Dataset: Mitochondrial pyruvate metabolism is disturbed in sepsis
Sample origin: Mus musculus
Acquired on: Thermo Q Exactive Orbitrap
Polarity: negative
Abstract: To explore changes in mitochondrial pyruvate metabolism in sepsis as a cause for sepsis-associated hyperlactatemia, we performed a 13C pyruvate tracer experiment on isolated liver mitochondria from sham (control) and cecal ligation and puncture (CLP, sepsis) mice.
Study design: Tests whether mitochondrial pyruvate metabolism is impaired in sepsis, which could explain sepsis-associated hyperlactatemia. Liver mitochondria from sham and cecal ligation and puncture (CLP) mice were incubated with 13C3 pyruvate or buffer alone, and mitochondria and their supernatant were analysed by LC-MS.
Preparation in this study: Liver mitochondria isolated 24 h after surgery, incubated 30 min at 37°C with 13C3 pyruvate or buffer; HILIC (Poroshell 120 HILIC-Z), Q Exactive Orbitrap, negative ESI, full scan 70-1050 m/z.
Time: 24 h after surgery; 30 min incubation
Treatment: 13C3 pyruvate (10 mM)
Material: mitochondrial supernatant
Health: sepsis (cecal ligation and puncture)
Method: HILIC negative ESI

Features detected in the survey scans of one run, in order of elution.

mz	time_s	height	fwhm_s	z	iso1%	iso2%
305.022	560	7.3e5	66	-	-	-
174.113	561	1.9e6	194	-	-	-
147.020	561	1.1e6	467	-	-	-
240.870	561	9.9e5	69	-	-	-
136.040	561	9.6e5	503	-	-	-
199.058	561	7.5e5	53	-	-	-
130.087	561	6.5e5	73	-	-	-
95.025	561	3.1e5	532	-	-	-
96.970	562	5.5e6	79	-	-	-
130.944	562	8.4e6	34	-	-	-
156.005	564	3.3e5	69	-	-	-
130.944	566	8.9e6	5	-	-	-
99.009	566	1.8e6	96	-	-	-
143.021	566	4.3e5	68	-	-	-
112.004	568	3.7e5	76	-	-	-
139.038	568	1.1e6	54	-	-	-
86.061	569	6.8e5	72	-	-	-
200.092	569	5.0e5	75	-	-	-
108.996	572	8.5e5	69	-	-	-
117.056	572	6.1e6	73	1	6	-
117.929	572	4.6e6	80	-	-	-
223.019	572	2.8e6	67	-	-	-
114.934	572	2.1e6	77	-	-	-
179.056	572	1.1e6	282	-	-	-
157.012	572	1.1e6	67	-	-	-
159.894	572	9.6e5	79	-	-	-
130.051	572	6.5e5	81	-	-	-
238.869	572	6.1e5	71	-	-	-
137.024	572	6.0e5	248	-	-	-
100.004	572	6.0e5	216	-	-	-
185.006	572	5.7e5	59	-	-	-
169.051	572	5.2e5	73	-	-	-
147.030	572	5.0e5	69	-	-	-
198.905	572	4.5e5	75	-	-	-
155.035	572	3.1e5	13	-	-	-
181.072	572	3.1e5	70	-	-	-
239.871	573	3.8e5	72	-	-	-
258.134	574	4.6e5	75	-	-	-
171.020	574	3.6e5	178	-	-	-
75.009	575	7.8e6	175	1	3	-
119.035	575	5.8e6	209	-	-	-
122.025	575	5.5e6	299	-	-	-
94.981	575	3.9e6	69	-	-	-
113.024	575	2.4e6	93	-	-	-
143.991	575	2.1e6	63	-	-	-
169.062	575	9.3e5	164	-	-	-
105.019	575	7.0e5	177	-	-	-
201.904	575	5.3e5	76	-	-	-
127.015	575	4.2e5	87	-	-	-
173.045	575	4.2e5	75	-	-	-
232.118	575	3.6e5	71	-	-	-
167.032	575	3.5e5	56	-	-	-
319.230	576	7.2e5	78	-	-	-
154.996	576	5.5e5	71	-	-	-
145.062	577	1.3e6	75	-	-	-
160.893	578	1.0e6	77	-	-	-
234.871	578	6.0e5	66	-	-	-
110.025	578	5.3e5	77	-	-	-
123.009	578	4.0e5	145	-	-	-
303.235	578	3.6e5	72	-	-	-
186.046	579	3.7e5	67	-	-	-
115.040	580	3.2e6	137	-	-	-
220.898	580	3.3e5	75	-	-	-
92.975	581	3.6e5	77	-	-	-
136.991	581	3.1e5	73	-	-	-
169.017	581	7.9e5	72	-	-	-
156.895	583	9.1e5	76	-	-	-
158.893	583	5.5e5	76	-	-	-
267.045	583	5.0e5	66	-	-	-
198.077	583	5.0e5	70	-	-	-
164.895	584	5.8e5	76	-	-	-
201.957	584	4.1e5	80	-	-	-
269.087	584	3.5e5	66	-	-	-
162.893	587	1.5e6	77	-	-	-
154.947	587	4.3e5	61	-	-	-
349.196	587	3.7e5	39	-	-	-
144.967	588	5.0e5	56	-	-	-
203.904	588	3.1e5	73	-	-	-
149.024	589	4.1e5	194	-	-	-
324.176	589	3.7e5	43	-	-	-
123.028	589	3.5e5	158	-	-	-
251.014	589	6.9e5	57	-	-	-
213.038	592	1.4e6	34	-	-	-
204.904	592	7.0e5	76	-	-	-
232.978	592	3.9e5	51	-	-	-
171.986	592	1.4e6	42	-	-	-
186.150	592	3.7e5	62	-	-	-
237.870	593	6.2e5	71	-	-	-
172.958	594	2.2e6	65	-	-	-
236.870	594	3.5e5	70	-	-	-
169.012	594	5.3e6	57	-	-	-
171.030	594	1.1e6	75	-	-	-
182.996	594	4.5e5	54	-	-	-
109.029	594	3.8e5	88	-	-	-
104.043	595	1.3e6	72	-	-	-
183.027	595	7.1e5	66	-	-	-
161.894	595	5.9e5	81	-	-	-
206.906	595	3.1e5	69	-	-	-
390.230	596	3.7e5	24	-	-	-
197.006	596	1.5e6	43	-	-	-
202.903	596	5.1e5	73	-	-	-
170.015	596	3.2e5	53	-	-	-
230.175	598	3.9e5	60	-	-	-
162.020	599	9.9e5	252	-	-	-
164.002	599	7.5e5	13	-	-	-
163.004	599	4.0e5	13	-	-	-
282.019	600	3.4e5	10	-	-	-
147.030	602	5.5e5	14	-	-	-
149.974	602	4.1e5	25	-	-	-
353.160	602	3.5e5	16	-	-	-
202.032	602	3.2e5	12	-	-	-
214.032	603	3.3e5	12	-	-	-
147.977	603	1.2e6	20	-	-	-
254.024	603	1.1e6	12	-	-	-
216.047	604	2.1e6	12	-	-	-
200.016	605	6.7e6	13	1	4	3
170.043	605	6.2e5	12	-	-	-
313.023	605	5.9e5	10	-	-	-
186.001	606	4.5e5	12	-	-	-
285.029	606	1.2e6	17	-	-	-
265.980	607	1.7e6	29	-	-	-
188.017	607	8.7e5	40	-	-	-
267.975	607	6.7e5	28	-	-	-
377.227	607	6.6e5	13	-	-	-
248.007	607	6.0e5	17	-	-	-
209.977	607	6.0e5	34	-	-	-
232.030	607	5.7e5	32	-	-	-
205.959	607	5.0e5	31	-	-	-
158.006	607	4.8e5	18	-	-	-
266.978	607	1.1e6	31	-	-	-
349.231	607	8.6e5	30	1	18	-
279.118	607	3.3e5	31	-	-	-
333.237	608	3.0e5	35	-	-	-
325.187	609	3.6e5	29	-	-	-
187.995	610	6.4e5	29	-	-	-
270.081	610	4.6e5	29	-	-	-
263.034	610	3.8e5	24	-	-	-
186.006	610	2.5e6	31	-	-	-
352.206	610	9.4e5	32	-	-	-
365.154	610	5.8e5	29	-	-	-
432.134	610	5.6e5	28	-	-	-
347.143	610	3.4e5	32	-	-	-
297.982	611	8.8e5	23	-	-	-
89.016	611	8.3e6	8	-	-	-
380.237	613	6.2e6	21	-	-	-
296.984	613	1.3e6	22	-	-	-
364.241	613	6.7e5	22	-	-	-
432.269	613	5.5e5	23	-	-	-
298.980	613	4.7e5	22	-	-	-
203.031	613	3.3e5	10	-	-	-
147.030	614	4.0e5	3	-	-	-
219.000	614	8.2e5	23	-	-	-
328.987	615	8.9e5	19	-	-	-
327.989	615	7.8e5	20	-	-	-
108.029	615	4.6e6	17	-	-	-
181.045	615	1.4e6	17	-	-	-
249.144	615	7.2e5	27	-	-	-
205.031	615	6.0e5	24	-	-	-
204.967	615	4.5e5	20	-	-	-
134.895	615	3.6e5	24	-	-	-
202.023	616	2.6e6	21	-	-	-
265.139	617	1.1e6	28	-	-	-
189.944	617	3.7e5	21	-	-	-
329.984	617	3.6e5	16	-	-	-
199.055	617	7.7e5	14	-	-	-
90.042	617	4.2e5	2	-	-	-
381.240	618	7.2e5	22	-	-	-
235.908	618	3.4e5	22	-	-	-
203.023	619	3.7e5	16	-	-	-
144.027	619	3.6e5	32	-	-	-
122.045	619	1.8e6	22	-	-	-
379.233	619	3.2e5	21	-	-	-
316.033	620	2.6e6	24	-	-	-
349.159	621	4.9e5	31	-	-	-
146.966	622	1.3e6	30	-	-	-
428.237	622	3.2e5	23	-	-	-
89.016	625	8.1e6	8	-	-	-
90.028	626	3.4e5	5	-	-	-
138.067	626	3.5e5	14	-	-	-
147.030	628	3.9e5	13	-	-	-
313.023	630	4.3e5	12	-	-	-
174.996	630	3.9e6	36	-	-	-
421.235	630	4.2e5	13	-	-	-
254.024	631	9.0e5	16	-	-	-
170.043	632	6.1e5	12	-	-	-
200.016	632	6.1e6	14	-	-	-
216.047	632	1.9e6	16	-	-	-
214.032	634	3.5e5	16	-	-	-
282.019	634	3.4e5	12	-	-	-
100.934	634	7.3e6	20	-	-	-
161.914	634	1.5e6	57	-	-	-
171.030	635	6.5e5	84	-	-	-
90.020	635	6.3e5	7	-	-	-
184.007	635	3.5e5	179	-	-	-
201.025	637	1.5e6	63	1	14	-
240.123	637	3.1e5	21	-	-	-
300.126	639	1.0e6	80	-	-	-
238.869	639	5.1e5	76	-	-	-
94.981	640	3.2e6	313	-	-	-
127.001	640	2.3e6	297	-	-	-
317.975	640	6.4e5	34	-	-	-
237.871	640	4.5e5	88	-	-	-
155.035	640	4.0e5	37	-	-	-
316.977	640	3.5e5	34	-	-	-
178.973	640	3.2e5	89	-	-	-
185.043	640	3.5e6	58	-	-	-
210.090	640	6.5e5	45	-	-	-
147.030	640	5.0e5	16	-	-	-
124.984	640	4.3e5	45	-	-	-
158.893	641	4.0e5	3	-	-	-
271.939	641	3.4e5	45	-	-	-
86.061	642	7.8e5	93	-	-	-
401.129	642	6.3e5	105	-	-	-
234.871	642	3.9e5	73	-	-	-
213.038	643	1.2e6	46	-	-	-
346.294	643	3.5e5	59	-	-	-
305.022	643	3.3e5	81	-	-	-
139.038	646	7.4e5	39	-	-	-
167.032	646	3.6e5	41	-	-	-
143.991	647	2.0e6	49	-	-	-
234.134	647	1.9e6	108	-	-	-
147.030	647	4.9e5	4	-	-	-
154.996	647	4.2e5	57	-	-	-
169.050	647	4.2e5	6	-	-	-
171.027	647	4.1e5	65	-	-	-
118.059	647	3.9e5	84	-	-	-
170.910	647	3.2e5	158	-	-	-
144.967	648	3.5e5	41	-	-	-
99.009	648	1.7e6	260	-	-	-
146.966	648	1.2e6	10	-	-	-
111.009	648	1.0e6	569	-	-	-
119.025	648	4.3e5	256	-	-	-
117.056	649	6.9e6	25	-	-	-
169.012	649	6.3e6	57	-	-	-
171.986	649	2.1e6	38	-	-	-
194.095	649	9.0e5	77	-	-	-
240.870	649	6.4e5	81	-	-	-
157.012	649	4.8e5	64	-	-	-
147.030	649	4.7e5	6	-	-	-
174.019	649	4.4e5	426	-	-	-
199.058	650	6.0e5	48	-	-	-
156.991	650	4.7e5	106	-	-	-
158.893	650	4.7e5	21	-	-	-
173.909	650	3.5e5	207	-	-	-
240.123	650	3.1e5	13	-	-	-
169.050	651	4.3e5	6	-	-	-
251.014	652	6.8e5	50	-	-	-
262.129	654	4.0e5	53	-	-	-
240.123	654	3.0e5	6	-	-	-
197.006	656	2.3e6	43	-	-	-
117.056	656	7.0e6	5	-	-	-
216.160	656	3.2e5	137	-	-	-
155.035	657	4.2e5	9	-	-	-
170.015	657	3.3e5	50	-	-	-
223.019	658	1.6e6	248	-	-	-
199.022	658	3.2e5	67	-	-	-
205.071	659	1.3e6	99	-	-	-
185.007	659	3.4e5	45	-	-	-
155.002	659	9.2e6	3	-	-	-
146.966	659	1.1e6	19	-	-	-
182.996	659	5.6e5	58	-	-	-
186.150	659	3.3e5	73	-	-	-
117.056	661	6.8e6	77	-	-	-
136.061	661	3.5e5	13	-	-	-
88.012	665	1.8e6	62	-	-	-
147.030	665	4.5e5	6	-	-	-
155.035	665	4.7e5	8	-	-	-
158.893	665	4.0e5	9	-	-	-
418.225	667	4.0e5	46	-	-	-
232.118	668	4.1e5	229	-	-	-
89.013	668	3.4e5	61	-	-	-
174.908	670	3.5e5	291	-	-	-
390.230	671	1.2e6	138	-	-	-
155.035	672	5.3e5	6	-	-	-
155.035	674	4.8e5	5	-	-	-
240.124	674	4.1e5	22	-	-	-
158.893	675	4.0e5	3	-	-	-
147.030	677	4.6e5	3	-	-	-
158.893	677	3.7e5	3	-	-	-
100.934	678	8.2e6	47	-	-	-
156.001	678	5.4e5	310	-	-	-
246.134	678	4.1e5	174	-	-	-
155.035	679	5.2e5	3	-	-	-
240.123	680	3.9e5	5	-	-	-
286.089	681	3.3e5	30	-	-	-
175.025	684	3.1e5	54	-	-	-
133.051	687	2.4e6	150	-	-	-
88.004	687	6.3e5	86	-	-	-
156.999	687	4.0e5	214	-	-	-
158.893	687	3.7e5	9	-	-	-
167.091	687	3.4e5	245	-	-	-
188.093	688	2.3e6	209	-	-	-
155.035	688	6.1e5	8	-	-	-
159.122	688	4.4e5	301	-	-	-
240.123	688	3.7e5	8	-	-	-
158.046	689	1.1e6	157	-	-	-
158.893	691	4.2e5	8	-	-	-
147.030	692	4.0e5	19	-	-	-
240.048	693	3.9e5	33	-	-	-
155.002	693	9.3e6	12	-	-	-
153.019	695	3.3e5	40	-	-	-
240.123	695	4.2e5	6	-	-	-
100.934	696	8.7e6	13	-	-	-
158.893	699	3.9e5	6	-	-	-
115.040	701	4.7e6	79	-	-	-
202.072	702	9.3e6	13	-	-	-
203.056	703	2.9e6	65	-	-	-
160.061	703	1.3e6	87	-	-	-
114.020	703	7.9e5	114	-	-	-
111.045	703	4.8e5	138	-	-	-
184.061	703	3.9e6	58	-	-	-
166.087	703	2.9e6	1097	-	-	-
142.051	703	1.8e6	108	-	-	-
156.067	703	1.5e6	61	-	-	-
155.035	703	8.4e5	36	-	-	-
240.124	703	4.3e5	9	-	-	-
147.030	703	4.2e5	12	-	-	-
126.056	704	5.2e5	94	-	-	-
100.934	706	8.4e6	17	-	-	-
158.893	706	3.5e5	34	-	-	-
189.040	706	3.2e5	79	-	-	-
224.092	707	4.6e5	160	-	-	-
185.065	709	3.2e5	29	-	-	-
186.002	710	4.0e5	63	-	-	-
353.160	710	9.0e5	147	-	-	-
211.022	711	8.2e5	77	-	-	-
139.040	711	4.0e5	116	-	-	-
350.162	711	3.7e5	158	-	-	-
147.030	713	3.7e5	7	-	-	-
100.934	717	8.3e6	2	-	-	-
185.045	718	9.5e5	119	-	-	-
123.045	718	6.7e5	45	-	-	-
139.004	718	3.0e5	89	-	-	-
141.056	719	2.5e6	69	-	-	-
116.035	720	9.7e5	104	-	-	-
147.030	720	4.3e5	6	-	-	-
432.241	720	3.5e5	51	-	-	-
233.102	721	6.4e5	71	-	-	-
200.056	722	4.0e5	154	-	-	-
147.030	723	4.4e5	8	-	-	-
214.071	723	4.4e5	17	-	-	-
200.165	724	2.1e6	104	-	-	-
153.056	724	8.6e5	24	-	-	-
87.044	725	3.5e5	9	-	-	-
155.002	726	9.1e6	8	-	-	-
170.082	726	3.2e6	199	-	-	-
100.934	727	8.1e6	12	-	-	-
153.056	727	8.4e5	2	-	-	-
109.066	729	4.1e5	43	-	-	-
219.106	730	3.8e5	20	-	-	-
153.056	731	8.3e5	6	-	-	-
87.044	731	4.9e5	11	-	-	-
214.071	731	4.0e5	8	-	-	-
155.002	732	7.7e6	8	-	-	-
352.156	732	6.4e6	171	-	-	-
218.103	732	3.9e6	21	-	-	-
99.045	735	1.0e6	88	-	-	-
353.156	735	4.5e5	72	-	-	-
218.139	735	7.9e6	202	-	-	-
147.030	735	4.1e5	8	-	-	-
188.064	736	3.1e5	53	-	-	-
225.038	736	9.3e5	26	-	-	-
234.098	737	2.5e6	42	1	10	-
240.124	737	6.0e5	40	-	-	-
220.082	737	1.0e6	49	-	-	-
112.040	737	5.3e5	225	-	-	-
103.029	737	4.5e5	48	-	-	-
197.012	737	3.7e5	67	-	-	-
183.027	738	4.5e6	61	1	7	-
187.061	738	3.4e6	64	-	-	-
132.923	738	3.1e6	415	-	-	-
265.030	738	4.7e5	57	-	-	-
158.893	744	3.2e5	8	-	-	-
101.026	746	5.5e5	9	-	-	-
171.030	747	4.1e5	6	-	-	-
155.002	747	8.5e6	16	-	-	-
116.921	747	3.7e6	414	-	-	-
147.066	747	2.0e6	61	-	-	-
230.103	747	6.0e5	95	-	-	-
139.040	747	4.3e5	6	-	-	-
114.092	748	2.2e6	70	1	7	-
227.041	748	6.4e5	135	-	-	-
147.030	748	4.4e5	9	-	-	-
344.169	748	3.0e5	34	-	-	-
389.243	750	4.4e5	33	-	-	-
211.058	750	4.0e5	71	-	-	-
112.004	751	3.3e5	6	-	-	-
118.030	752	7.6e5	1062	-	-	-
219.143	752	8.7e5	167	-	-	-
167.035	752	3.3e5	94	-	-	-
154.015	753	2.6e6	32	-	-	-
147.030	753	4.7e5	5	-	-	-
171.030	753	3.6e5	9	-	-	-
189.077	754	1.7e6	72	-	-	-
212.056	754	5.6e5	47	-	-	-
214.071	755	4.6e5	7	-	-	-
147.030	756	4.8e5	7	-	-	-
158.893	757	3.3e5	14	-	-	-
155.002	758	8.6e6	35	-	-	-
113.024	758	4.2e6	111	1	6	-
